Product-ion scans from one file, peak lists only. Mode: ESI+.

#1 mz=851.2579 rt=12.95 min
792.3296 100
690.3441 92
672.2881 86
510.2609 54
671.3232 50
689.3597 50
509.2164 47
793.3496 44
691.3379 39
673.2531 32
791.2916 31
528.2677 27
527.2382 24
511.2938 17
834.3899 16
347.1934 16
835.3165 14
732.3107 10
794.3562 9
692.3982 8
529.2827 8
630.2679 7
833.6036 7
348.1617 7
365.2260 6
733.3138 6
585.2510 6
674.2726 5
629.2925 4
836.3988 4
731.4392 4
631.2111 4
512.3777 3
467.2807 3
366.3049 3

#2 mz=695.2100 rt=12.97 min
524.2374 100
527.2394 72
676.3243 39
677.3202 36
678.2987 16
565.4227 12
514.2469 12
685.9897 11
429.1806 11
352.2828 10
548.3363 10
566.4365 9
543.3007 9
685.1237 9
575.3010 9
528.3762 9
547.2435 8
596.2602 8
580.2951 8
651.3817 8
650.2961 8
579.3928 8
353.2525 8
658.4347 8
574.1702 7
513.1594 7
562.5229 7
427.1792 7
563.2510 6
659.6161 6
442.2347 6
525.0232 6
605.4457 6
633.2511 6
577.4561 6
549.4697 5

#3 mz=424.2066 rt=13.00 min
408.2594 100
251.2488 61
407.2170 49
250.1970 41
409.2232 16
233.1792 15
232.1107 12
372.3374 9
390.3051 6
391.2893 5

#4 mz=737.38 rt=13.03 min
719.2260 100
718.3152 81
617.2582 76
677.2130 59
616.2360 55
676.0161 50
527.3046 45
557.2972 33
455.2206 31
693.4268 29
608.2808 28
720.3544 28
575.1840 25
497.2246 23
727.2281 23
607.3080 21
692.2948 21
700.2056 20
564.2528 19
622.3776 19
395.2591 19
621.4163 18
604.3264 17
701.3380 17
590.2618 16
647.2330 16
556.2557 16
394.1707 15
678.3999 15
624.5995 15
589.3721 14
335.2833 14
674.4034 14
623.2902 13
574.2898 12
454.1985 12

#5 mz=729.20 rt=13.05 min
711.3198 100
710.3585 99
527.2261 75
608.1965 42
609.1638 36
712.3320 36
386.2835 30
387.2424 30
614.3650 30
549.1646 25
685.2660 21
720.2059 20
613.3451 18
668.1884 17
639.2812 17
429.2837 16
582.3562 16
543.2937 16
600.4131 16
669.1536 15
556.6118 14
548.4138 14
597.2776 14
566.5170 14
557.5770 14
476.0792 14
684.2446 13
567.4413 13
693.4403 13
500.2136 12
599.3579 12
596.3606 11
550.1901 11
698.4093 11
638.2061 11
683.4365 11

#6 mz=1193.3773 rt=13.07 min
1134.3658 100
690.3110 86
689.2099 81
1032.4969 61
1135.4060 39
1150.9127 25
1031.5339 21
1177.3906 18
870.2458 18
1176.4735 17
1149.7899 16
1175.7863 14
1074.5159 13
1063.7310 12
1014.2697 11
932.3513 11
951.5553 11
1132.4803 11
868.5929 10
915.3406 10
1170.6869 10
673.3335 10
1024.4375 10
1136.4071 9
1016.5223 9
1164.3430 9
1098.9504 9
1033.2913 8
827.1774 8
1041.8041 7
1065.6621 7
734.5847 7
942.0911 7
961.0575 6
907.2343 6
1131.5554 6

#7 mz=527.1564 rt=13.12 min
365.2075 100
347.1896 93
467.2158 59
509.2300 25
366.1622 14
348.1681 12
468.3137 9
428.3104 5
305.1514 5
407.1254 5
510.2375 5
203.0799 4
185.0869 3

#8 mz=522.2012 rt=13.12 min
180.0858 100
162.1357 21
365.1666 15
504.4536 6
503.4386 6
443.3664 5
401.0956 4

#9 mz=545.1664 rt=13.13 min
201.1106 100
525.3451 86
524.2723 57
526.3990 48
444.3573 39
365.3411 30
411.3156 27
452.5322 20
534.5513 20
381.1789 17
371.2244 16
512.3257 15
362.8384 15
409.1929 15
541.8195 15
413.1926 15
428.2588 14
445.3239 14
410.3903 14
362.1577 13
506.1662 13
461.9990 12
497.9289 12
361.3412 12
427.2375 12
379.2973 11
507.4970 11
533.5892 11
429.0588 11
430.1366 10
482.3093 10
389.2681 10
423.0062 10
523.3011 10
453.3762 9
499.2991 9

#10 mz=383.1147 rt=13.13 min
201.1123 100
290.1454 97
362.2695 72
202.1779 63
363.2393 47
364.3542 32
371.7364 29
291.2276 28
336.1468 19
345.3607 15
344.4125 13
297.3280 12
281.3087 11
371.0768 10
321.0165 9
203.1967 9
265.2483 9
249.0833 9
319.7600 9
310.3315 9
210.1306 8
219.2345 8
180.2206 7
322.2411 7
351.8772 7
272.2402 7
343.7157 6
261.2221 6
218.0258 6
333.7634 5
309.3440 5
267.0925 5
296.3648 5
166.1215 5
156.1638 5
346.0887 5

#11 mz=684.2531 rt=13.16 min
666.3054 100
527.2461 76
665.2008 63
342.1722 42
504.2752 38
667.2767 37
512.9714 37
406.9917 36
341.1189 32
528.1732 31
505.2819 28
537.3945 25
429.2569 23
529.1814 22
648.3536 22
640.4868 20
639.2802 19
553.2623 18
536.4284 17
675.4979 17
564.2531 17
569.4196 15
486.2809 13
570.4158 13
538.5154 13
647.4718 12
622.4702 12
623.4709 12
466.8683 11
431.2239 11
563.1006 11
635.3693 10
486.9764 10
449.2260 10
456.2781 10
624.4016 10

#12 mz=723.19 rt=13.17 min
705.3160 100
704.2755 96
527.2605 42
706.2971 37
607.2605 26
678.2881 25
608.2863 24
594.3607 24
603.2219 23
602.1705 23
713.4047 20
576.3561 19
679.2929 19
381.1031 19
593.3318 17
663.2377 16
380.1266 16
542.2511 15
575.2102 15
591.2325 15
543.1648 15
687.3035 14
692.3954 13
494.3398 13
577.3428 12
560.2760 12
495.2980 12
662.1818 11
714.2646 11
561.2211 10
552.0048 10
567.0740 10
590.2883 9
623.3201 9
537.8873 9
592.1831 9

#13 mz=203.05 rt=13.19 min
142.0658 100
185.1508 52
112.1340 15
143.1582 15
184.2366 14
194.1985 12
194.8251 9
192.1521 8
81.9722 8
132.0803 8
174.9465 7
183.2200 7
156.0614 4
120.1061 4
74.0668 4
180.0586 3

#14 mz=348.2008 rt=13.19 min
185.0784 100
329.1814 72
330.2137 46
231.1082 20
303.3020 18
203.2173 16
232.1720 16
147.1953 16
317.2822 15
331.2458 13
287.1277 12
257.0438 11
264.2652 11
227.0236 10
186.1850 9
281.1892 9
272.3110 9
249.2658 9
136.0237 8
187.1649 8
287.9779 8
263.2499 8
259.1308 8
311.3123 7
289.1146 7
248.3117 7
320.3409 6
211.2540 6
129.1434 6
234.0097 6
302.1239 5
266.1489 5
278.3126 5
305.3494 5
239.2228 5
216.1995 5

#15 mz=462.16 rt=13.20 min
445.1741 100
444.3026 65
443.2035 51
453.0771 23
418.3213 19
372.1341 18
373.2480 13
404.4867 12
426.4071 11
348.3748 9
417.4362 8
419.2544 7
330.2998 7
346.1664 7
364.4220 7
347.3962 7
401.3565 7
439.9836 7
233.0939 7
331.2307 6
390.3582 6
452.0760 5
371.0837 5
425.2492 5
416.2137 5
376.4031 5
329.2355 5
261.2248 5
374.2005 5
315.2395 5
281.1448 5
402.2249 5
362.2648 5
345.2826 4
299.3315 4
328.2211 4

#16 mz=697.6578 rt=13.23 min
527.2720 100
678.2842 17
679.3110 16
429.2156 12
528.2096 9
680.2670 8
652.3108 6
581.3496 5
576.3719 4
387.1506 4
525.2082 4
524.5977 4
529.2482 3
549.2531 3
267.1376 3
582.3967 3

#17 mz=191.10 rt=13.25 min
173.1169 100
174.2068 29
172.1497 20
127.1168 14
113.1045 9
144.1061 7
175.1715 7
145.1651 5
132.0305 3

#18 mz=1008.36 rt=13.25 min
989.4532 100
988.4933 98
990.4219 51
991.4447 36
962.4561 34
877.3702 32
947.5055 26
949.4717 26
846.5870 26
861.2678 24
689.4696 23
887.1934 20
859.6217 20
972.5177 20
650.5979 20
503.4271 19
852.2319 18
665.0837 18
964.7942 17
854.9501 17
935.3611 17
933.5145 17
820.6649 17
963.8717 16
944.8057 16
916.3977 16
488.4208 15
548.8356 14
763.2251 14
888.9489 14
891.6096 14
965.6611 14
324.9776 13
919.0247 13
607.1375 13
826.3992 12

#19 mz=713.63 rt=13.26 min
527.2255 100
592.1838 55
696.3909 54
535.2339 49
695.2898 46
654.2373 30
429.2645 30
552.2297 29
694.2212 28
534.2578 28
655.4095 22
593.2236 19
543.2733 18
528.3531 17
553.2769 17
697.4166 16
430.3010 15
550.3494 15
490.1082 15
208.1175 15
391.2779 13
566.2613 12
669.2788 12
678.1445 11
551.2323 11
390.1388 10
594.2004 10
653.0741 10
668.3467 10
565.2769 10
599.4020 10
365.2198 10
597.4149 9
549.1898 9
584.8498 9
622.2719 9

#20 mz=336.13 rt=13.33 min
317.1880 100
199.1475 42
318.2195 38
319.1937 26
275.1404 25
179.1104 21
276.1956 18
289.1536 17
291.0687 16
204.2365 15
246.1638 14
292.1766 14
216.1771 13
327.3520 13
299.1824 12
237.0522 11
256.9966 11
272.0832 11
245.1072 11
264.0856 10
205.2438 10
218.2564 9
300.3360 9
142.1314 8
290.1004 8
272.7648 8
307.3643 8
166.1457 7
203.2083 7
214.1541 6
269.3116 6
328.9767 6
263.0864 6
189.1068 6
215.1477 6
155.1896 5

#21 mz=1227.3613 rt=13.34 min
1210.5342 100
1209.4314 83
1167.4352 76
1208.2220 65
941.7019 48
1139.9913 46
1123.8195 46
859.4282 45
1164.2305 45
1106.7184 43
1056.6212 43
722.4610 42
1152.1891 38
1198.8424 38
1191.3611 36
1112.5165 35
876.9530 35
721.8486 35
982.1454 33
1068.6707 33
979.5703 32
1047.1996 32
732.4035 32
1111.8063 31
945.5028 30
565.6660 29
513.1144 28
1182.4098 28
603.2856 28
1149.9808 27
1166.2650 27
756.4946 27
1138.5188 27
689.7723 26
758.2659 26
629.3510 26

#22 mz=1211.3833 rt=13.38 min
1196.6512 100
1136.3180 91
709.2225 90
707.9990 89
1194.2775 79
1184.6392 72
1131.4919 69
1093.1884 67
1051.5026 60
480.5430 58
1147.1216 58
1164.2968 58
1052.4657 55
1177.6073 54
1140.0974 52
868.3589 52
1108.1984 52
1195.6653 48
913.0798 47
996.1881 47
1049.7649 46
1080.3269 43
931.3578 42
946.3441 41
744.9429 40
603.0616 40
635.8703 38
1127.5872 37
768.9102 37
705.3857 37
632.9647 37
867.3746 36
842.0287 36
880.5648 35
1176.6055 34
769.6638 34

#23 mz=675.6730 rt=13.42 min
656.3293 100
657.3208 78
555.2042 41
423.1468 39
658.3026 37
615.1815 31
554.1539 25
630.2849 24
467.3682 24
631.3201 23
612.2089 22
614.2620 20
545.3447 18
527.3236 18
511.3991 18
528.3444 18
510.2763 18
512.3810 17
546.3507 16
559.1189 16
560.3510 14
332.3232 13
547.3237 13
543.2997 13
491.1421 12
639.2657 10
556.2212 10
513.3127 10
616.1865 10
526.4331 10
541.1135 10
529.2701 9
665.9374 9
575.4467 9
509.2060 8
472.1153 8

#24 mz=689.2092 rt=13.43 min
527.2455 100
509.2110 98
629.3090 67
347.1896 35
365.1539 28
671.2827 20
510.2281 17
528.2463 16
630.3905 16
467.1960 9
672.3347 8
569.2629 8
348.2639 5
366.2126 4

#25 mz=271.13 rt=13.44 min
182.1305 100
200.1417 65
225.0757 19
253.2073 13
211.1907 10
136.0758 9
165.0497 7
207.1330 6
254.2016 5
252.2729 5

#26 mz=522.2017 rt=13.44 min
443.2526 100
434.3297 97
505.2944 97
353.1203 69
506.3293 67
272.2234 65
180.2259 50
515.1879 40
514.2870 38
494.4031 35
353.8361 25
463.1168 23
410.1692 23
507.3411 21
487.3321 20
362.2771 20
467.5375 19
403.1547 17
395.3477 16
480.4149 16
500.7686 15
408.2483 15
361.3359 15
396.3936 14
411.3544 14
303.1646 14
479.4089 14
263.2402 13
377.2751 13
376.3414 13
409.1468 13
469.0475 12
424.4693 12
425.3476 12
354.9384 11
344.4031 11

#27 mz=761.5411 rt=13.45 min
743.3153 100
742.3297 81
744.3512 45
527.2034 42
645.3818 28
680.5391 28
646.4986 21
641.3254 21
716.2980 20
731.4620 19
717.2478 16
589.3878 15
614.4089 15
569.3647 14
725.4766 14
701.5381 13
598.2627 13
700.5531 13
599.2622 13
671.3473 13
629.3102 13
418.4022 12
632.4988 12
633.5192 11
640.3320 11
672.3309 11
613.3374 11
532.2935 10
575.1292 10
724.2788 9
686.5817 9
630.3197 9
419.2534 9
587.2557 9
580.3038 9
718.4990 9

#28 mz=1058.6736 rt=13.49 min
814.5250 100
707.5415 79
945.6176 52
463.3941 28
1040.7211 27
594.4171 25
815.5543 21
742.6070 19
986.8260 17
708.4926 15
391.3834 11
671.4626 11
946.6366 9
481.3062 9
1030.8699 8
1039.5189 7
618.5369 6
1041.6550 6
987.8157 6
832.5271 6
743.7915 5
595.4146 5
915.5500 5
1031.8521 5
938.1516 4
833.5430 4
562.9453 4
960.7062 3
996.5287 3
375.1898 3
717.6002 3
927.8185 3

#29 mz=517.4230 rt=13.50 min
498.3489 100
499.3367 99
365.2407 87
426.3061 57
435.3186 47
345.2585 44
500.2356 40
508.0348 32
355.0936 28
507.2013 27
486.1833 25
443.1949 21
403.3058 19
472.3044 19
401.2479 19
354.1348 18
370.2811 16
385.2766 15
402.3269 15
396.2597 14
427.4982 14
369.2861 13
457.2098 12
508.9768 12
444.2320 12
353.3629 12
336.1289 12
388.2807 11
386.2516 11
471.4443 10
474.6572 10
324.2712 9
418.3674 9
400.2123 9
267.0323 9
480.3001 9

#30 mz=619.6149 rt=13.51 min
600.3399 100
601.3326 71
503.3413 31
602.3140 29
574.1450 25
575.2603 21
582.1949 20
487.3781 19
472.2376 18
490.4785 15
609.3555 15
471.1991 14
583.2681 13
374.2852 12
610.1747 11
456.1584 11
499.3123 11
276.0673 10
277.1920 10
489.5632 10
457.2577 10
504.3389 9
498.2654 8
454.1404 8
554.0806 8
502.2396 7
545.3832 7
453.1169 7
455.1938 7
392.1587 7
488.1701 7
491.4825 7
473.1649 6
588.3068 6
528.8724 6
391.3136 6

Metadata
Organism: Bacillus
MS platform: LTQ FT
Study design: Bacterial colonies of many Bacillus and Pseudomonas strains were analysed by nanoDESI MS/MS to build a molecular network of their metabolites. The design compares strains across two genera without treatments.
Method: nanoDESI LTQ FT
Material: bacterial colony
Data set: MS/MS networking guided analysis of molecule and gene cluster families - Figure 1
